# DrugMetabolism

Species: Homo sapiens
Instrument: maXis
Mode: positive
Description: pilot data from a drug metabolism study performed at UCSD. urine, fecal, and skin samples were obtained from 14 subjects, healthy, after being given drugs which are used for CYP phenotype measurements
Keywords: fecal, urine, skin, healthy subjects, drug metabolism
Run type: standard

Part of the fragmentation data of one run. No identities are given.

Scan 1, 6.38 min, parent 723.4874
439.2030:5 495.2666:10 496.2681:6 551.3414:9 552.3349:5 607.3962:14 608.4018:4 663.4545:26 664.4604:22 685.4372:100 686.4406:34 687.4393:7

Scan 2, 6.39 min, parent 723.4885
383.1353:4 439.2029:8 495.2688:5 551.3316:7 552.3332:6 607.3936:13 608.3972:7 663.4507:29 664.4554:19 685.4354:100 686.4407:32

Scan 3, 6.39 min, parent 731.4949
345.2534:15 378.8234:16 446.7506:12 467.1423:14 486.1123:13 487.1268:12 497.3348:12 567.6929:12 685.4356:14 686.4422:53 687.4442:100 688.4420:79 699.3472:15 731.4964:19

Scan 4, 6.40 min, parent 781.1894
114.0692:7 116.0808:11 124.0669:7 272.9890:7 340.6732:7 355.0721:7 356.0774:14 371.1088:10 372.1228:17 495.2629:7 502.4955:8 642.4855:9 778.2271:10 781.1874:100

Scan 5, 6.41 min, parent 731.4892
121.0309:10 134.0708:12 138.9070:10 177.1602:8 225.1224:9 426.8651:10 495.2620:8 680.0778:9 686.4415:47 687.2692:10 687.4406:100 688.4443:12 706.6899:8 728.9031:9

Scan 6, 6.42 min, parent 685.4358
685.4366:100

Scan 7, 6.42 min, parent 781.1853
223.0641:4 282.0562:2 299.0683:3 341.0134:2 355.0646:3 356.0688:3 357.0644:3 371.1025:4 372.1043:6 373.0987:4 429.0850:3 447.1252:2 663.4589:2 781.1860:100

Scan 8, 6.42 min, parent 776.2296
223.0627:39 281.0523:19 297.0852:26 299.0674:41 355.0722:100 356.0717:31 357.0675:28 359.0244:16 371.1035:76 372.1001:32 429.0886:36 445.1214:37 447.1306:14 503.1056:18

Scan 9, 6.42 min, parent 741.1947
147.0647:16 225.0454:18 239.0936:18 281.0494:45 282.0555:18 299.0637:100 301.0590:20 355.0790:22 360.0283:26 415.0385:38 431.0923:18 503.1093:46 504.1127:17 685.4312:55

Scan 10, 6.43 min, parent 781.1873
268.0006:2 282.0554:2 297.0850:3 299.0611:4 300.0631:2 355.0703:5 356.0680:3 357.0630:4 371.1006:5 372.1013:6 373.1100:3 431.0875:2 445.1165:3 781.1870:100

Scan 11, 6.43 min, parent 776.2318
223.0650:43 281.0508:35 297.0851:31 299.0608:34 355.0680:66 356.0742:34 357.0719:23 359.0292:46 371.1036:100 372.1043:31 373.0978:19 429.0885:22 445.1198:32 446.1180:17

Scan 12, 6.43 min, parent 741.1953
147.0639:16 149.0448:26 239.0940:17 281.0524:26 283.0493:19 299.0642:100 359.0287:33 360.0303:16 361.0242:16 415.0459:22 429.0894:55 503.1104:33 504.1071:16 685.4412:17

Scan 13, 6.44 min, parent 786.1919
124.0859:8 125.0730:4 607.3854:7 663.4412:6 782.1874:83 783.1833:100 784.1854:72 786.1843:15

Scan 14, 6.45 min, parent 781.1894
149.0446:4 223.0661:3 297.0777:4 299.0625:3 355.0666:4 356.0685:3 357.0685:5 371.1038:5 372.1032:6 373.0975:4 374.1006:3 446.1182:4 447.1179:5 781.1893:100

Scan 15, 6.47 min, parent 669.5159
184.9000:5 186.1205:4 233.0188:5 279.0177:5 311.2997:5 321.9390:4 339.2278:12 415.2240:4 507.4207:25 508.4170:12 653.5163:4 666.6313:5 667.5079:5 669.5233:100

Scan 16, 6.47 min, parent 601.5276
107.9662:14 179.0030:15 181.9809:8 196.0434:9 242.8490:10 249.0777:14 254.8282:8 283.8402:11 352.7148:9 439.1310:8 440.2837:8 597.5289:10 598.4743:12 601.5267:100

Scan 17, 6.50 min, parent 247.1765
80.9473:8 87.0545:4 117.9589:4 120.9415:4 124.0867:100 125.0913:16 148.0886:7 165.1091:4 206.1409:10

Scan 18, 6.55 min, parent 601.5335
80.9470:8 186.9003:10 188.9841:9 208.8930:8 209.1248:11 214.9842:11 226.0241:8 331.0238:11 382.7728:8 460.3468:8 505.1420:11 570.3949:11 599.4968:13 601.5256:100

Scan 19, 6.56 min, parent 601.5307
171.0500:13 179.0021:21 180.9830:18 190.9013:16 197.0158:11 210.9955:11 249.1003:12 263.0946:22 279.9081:11 465.3081:15 509.4081:12 599.3336:18 599.5278:17 601.5279:100

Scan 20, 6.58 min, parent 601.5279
178.9997:18 181.0016:12 184.9774:11 194.9956:13 197.0103:12 216.1221:11 226.0067:13 240.9817:12 272.7711:14 295.9028:13 363.9259:11 492.1516:12 567.0316:16 601.5284:100

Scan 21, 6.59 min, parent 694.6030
251.0829:27 257.9619:25 357.8546:24 449.6562:25 471.3077:27 479.0204:24 487.0800:23 528.6785:24 538.0173:30 653.0015:24 653.8989:22 675.6049:100 678.6043:31 692.7617:27

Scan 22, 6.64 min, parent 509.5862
80.9480:11 187.9924:4 222.9761:3 230.9677:4 236.9766:3 283.8403:3 318.7921:5 332.8681:4 333.1115:4 383.8519:4 435.7480:3 451.7901:6 507.3368:5 509.5876:100

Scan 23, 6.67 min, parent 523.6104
80.9435:38 107.9670:40 237.0589:60 270.9544:54 352.9124:41 392.0835:36 405.3185:36 427.2063:44 441.0092:39 476.9997:38 495.8236:40 507.3631:41 507.4114:100 509.3932:44

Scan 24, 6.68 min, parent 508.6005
82.9470:52 107.9681:48 206.8880:46 256.3073:57 269.1168:59 276.0009:52 356.9557:54 367.9346:61 381.2854:54 442.9424:59 450.7439:56 470.3601:54 506.4449:57 506.5652:100

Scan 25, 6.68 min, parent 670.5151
178.9981:62 195.9908:51 198.8598:47 226.9601:49 327.0880:52 339.2288:87 343.0166:48 507.4176:71 508.4186:100 509.4142:58 583.4244:81 653.5015:61 667.5162:51 668.5983:79

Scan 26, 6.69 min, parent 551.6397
107.9681:67 228.9338:41 249.1362:51 256.8190:66 267.0630:39 297.2559:47 298.3470:76 299.3511:47 320.8640:49 328.7339:40 460.7884:49 493.0069:47 535.5010:40 549.3421:100

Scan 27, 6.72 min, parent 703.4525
209.1011:10 238.9662:12 315.1097:11 316.1380:11 416.1512:12 451.9446:11 483.7612:10 547.2552:10 552.0401:10 563.2807:10 644.0101:11 701.4285:14 701.5053:10 703.4464:100

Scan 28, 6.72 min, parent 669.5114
138.9042:12 173.0160:13 194.9958:26 210.8871:12 231.0051:16 339.2327:14 386.7773:19 507.4169:100 509.4296:20 549.0140:14 573.4752:13 583.4174:14 651.5088:20 653.4994:34

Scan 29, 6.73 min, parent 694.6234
190.9044:12 203.0300:14 332.8472:12 440.3310:13 469.3575:12 483.1768:12 524.0593:18 659.6873:17 676.6164:32 681.6682:12 691.5046:17 692.3749:14 692.5217:12 694.6233:100

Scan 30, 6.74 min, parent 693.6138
328.7386:9 352.3371:8 381.3256:7 394.9072:8 469.1873:9 536.7795:7 555.8846:7 570.0633:7 675.6010:25 676.6155:8 678.6127:9 691.3893:11 691.4813:7 693.6161:100

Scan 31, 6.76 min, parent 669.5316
98.9219:3 249.0800:5 284.8256:4 339.2283:14 397.1498:3 507.4192:11 508.4094:6 509.4128:3 601.4814:6 666.6175:4 667.4215:5 667.5170:4 667.6547:4 669.5231:100

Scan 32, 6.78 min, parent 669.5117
80.9486:56 173.1202:25 183.1765:23 281.8405:23 311.9972:20 333.0481:30 339.2308:49 340.2339:24 444.0171:22 507.4156:100 508.4276:35 654.4995:22 667.3892:20 667.5247:28

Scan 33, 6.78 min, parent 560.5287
80.9478:38 108.1343:22 135.1158:22 183.9937:23 187.9049:24 278.9377:25 296.7910:23 330.8636:26 348.3759:27 394.8582:23 411.8098:33 524.2718:22 557.4725:23 560.5231:100

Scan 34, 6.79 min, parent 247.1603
80.9482:33 107.0590:7 124.0880:100 125.0891:12 131.9383:7 163.1460:6 185.0134:4 206.1369:7 216.0579:5 228.2328:8 230.1322:6 245.0578:5

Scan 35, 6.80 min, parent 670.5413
172.9930:6 243.1790:6 311.2912:9 339.2291:35 340.2311:10 431.0865:6 507.4109:28 508.4165:21 565.9620:7 574.6131:7 602.4903:12 652.8357:6 667.6584:10 670.5314:100

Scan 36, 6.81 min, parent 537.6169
80.9456:2 281.2957:3 282.2766:4 284.2830:2 299.3072:2 307.7991:2 309.0212:2 453.7789:3 472.9884:2 489.8067:4 517.8018:2 534.5987:5 535.5952:4 537.6182:100

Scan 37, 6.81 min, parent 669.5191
119.0840:4 179.0017:5 196.0317:4 238.8406:5 256.8154:5 312.2971:5 339.2266:13 368.1223:4 414.9449:4 507.4208:9 508.4228:6 584.4084:4 666.6458:8 669.5261:100

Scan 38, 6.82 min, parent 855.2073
223.0626:5 281.0507:6 285.0094:5 355.0726:8 356.0739:8 357.0677:10 371.1029:8 372.1007:6 373.1067:5 431.0944:5 445.1231:5 446.1237:8 594.1685:3 855.2031:100

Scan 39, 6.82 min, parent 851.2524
281.0567:20 297.0859:24 300.0615:21 355.0682:100 356.0647:56 359.0282:20 360.0299:23 371.1044:65 372.1021:24 373.0989:25 429.0928:47 445.1212:36 446.1319:28 447.1198:21

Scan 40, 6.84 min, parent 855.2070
355.0675:8 356.0748:5 357.0652:12 359.0247:4 371.1024:8 372.0989:5 373.0958:5 374.0936:4 429.0911:4 431.0971:4 446.1181:4 447.1230:4 448.1296:3 855.2042:100

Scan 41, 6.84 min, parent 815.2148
221.0949:13 281.0528:19 286.0211:12 299.0623:61 355.0702:100 356.0781:17 357.0604:28 358.0705:17 373.0896:14 424.7754:13 503.1087:26 504.1150:15 730.0515:13 784.7256:14

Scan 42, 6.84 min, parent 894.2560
223.0632:19 239.0980:37 295.1093:16 299.0669:38 342.0224:16 355.0732:100 357.0722:17 359.0297:26 371.1031:38 445.1102:25 446.1322:17 503.1136:17 577.1318:17 579.1058:19

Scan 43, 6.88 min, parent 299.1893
80.9479:43 129.9890:59 136.0576:55 152.8328:39 159.0785:55 233.9206:86 240.2318:86 242.1514:45 242.8508:45 253.1763:64 284.1319:100

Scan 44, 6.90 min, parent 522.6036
80.9460:61 162.0142:76 165.9375:59 170.0078:65 188.9121:82 206.8507:55 211.0333:100 321.1165:57 343.2413:57 406.1259:76 488.1249:80 490.2201:80 499.8116:59 502.9798:76

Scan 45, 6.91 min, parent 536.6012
107.9696:16 123.1197:19 256.8261:18 264.0862:14 281.3014:20 282.2824:33 299.3068:27 318.7996:19 367.9102:16 381.8016:21 447.7648:16 489.8117:52 497.8138:19 534.5974:100

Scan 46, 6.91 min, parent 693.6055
176.9532:6 213.9846:7 214.9791:9 245.8652:8 299.1223:8 311.2832:6 321.8552:6 355.1396:7 439.3193:7 610.7573:6 675.6003:7 676.5944:7 691.4664:7 693.6111:100

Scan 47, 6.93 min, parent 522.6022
80.9470:7 135.0051:3 190.9004:3 217.1006:4 298.9232:4 302.0163:3 323.1194:3 330.8474:7 497.8287:3 507.4159:4 508.4275:7 519.3166:4 520.2684:4 522.5970:100

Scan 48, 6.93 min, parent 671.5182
158.9648:5 171.0208:5 198.8559:6 314.9317:6 318.1026:5 340.2311:6 485.9731:5 507.4247:6 652.5064:5 653.4955:12 669.3226:5 669.5257:100 669.9284:5 671.5216:39

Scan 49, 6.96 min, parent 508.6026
80.9469:100 182.8883:57 214.8609:60 244.8436:57 256.3026:47 257.3136:47 281.8490:53 371.1092:45 374.0990:50 390.1632:93 422.2333:52 454.4529:60 484.4170:55 487.8184:57

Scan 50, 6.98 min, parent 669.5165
296.9311:8 303.0789:10 311.2964:8 339.2271:35 397.1586:8 507.4141:37 508.4171:15 509.4220:14 584.4132:11 629.3737:7 653.4902:11 666.6406:17 667.3975:9 669.5227:100

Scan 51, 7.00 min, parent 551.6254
158.9659:66 241.9011:72 265.1031:68 284.7854:68 298.3484:92 318.7949:66 353.2635:64 368.1813:68 379.2115:68 410.8041:70 445.1219:82 465.9734:62 527.1154:78 549.6127:100

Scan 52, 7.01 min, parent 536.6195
80.9472:2 198.8603:2 282.2993:2 284.3405:1 285.3442:1 299.3090:1 380.9273:1 421.2727:1 453.8108:1 471.7997:1 533.2452:1 534.4654:1 534.5900:4 536.6133:100

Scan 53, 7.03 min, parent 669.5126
194.9908:29 216.9303:32 226.9241:33 258.8225:30 339.2291:82 340.2364:57 377.2748:32 415.2164:32 418.8858:33 507.4128:100 508.4164:47 509.4275:29 546.7405:30 653.4772:36

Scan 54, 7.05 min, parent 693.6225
165.9314:6 268.1343:5 353.2703:6 359.1601:6 383.7997:7 439.3134:6 466.0725:6 513.2520:5 519.7748:5 632.0401:5 675.5989:16 676.6057:6 691.4592:8 693.6176:100

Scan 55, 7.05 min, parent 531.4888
80.9470:23 107.9680:13 190.9761:15 191.0271:13 192.8950:18 216.9168:13 232.9807:14 242.8467:13 276.8715:13 412.1313:14 487.8040:33 511.0925:15 529.4595:14 531.4928:100

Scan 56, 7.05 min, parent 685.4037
214.9140:56 279.1172:65 283.8491:75 326.7482:90 344.7787:94 398.8905:56 399.9759:77 406.2076:62 555.2866:100 567.4719:65 630.9210:77 647.2767:71 682.5012:87 683.4439:62

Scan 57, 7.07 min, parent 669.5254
262.8615:4 268.9631:4 275.9395:4 283.2700:10 311.2960:11 339.2298:17 340.2296:12 507.4197:19 508.4180:12 601.4948:5 652.4984:4 666.6364:5 667.6575:5 669.5240:100

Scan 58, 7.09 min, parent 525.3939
522.6014:100 523.2741:4 523.6019:41 525.3946:20

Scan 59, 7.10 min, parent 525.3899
234.9170:6 351.0120:5 375.1093:6 496.8186:7 509.1153:4 522.5958:100 523.4397:5 523.5952:70

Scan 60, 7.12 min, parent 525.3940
82.9445:7 175.0016:6 216.9228:6 250.1901:8 272.1256:5 285.3409:6 333.8820:5 456.8062:5 507.4081:6 519.0836:7 522.5960:100 523.4244:9 523.6023:93 525.3882:13
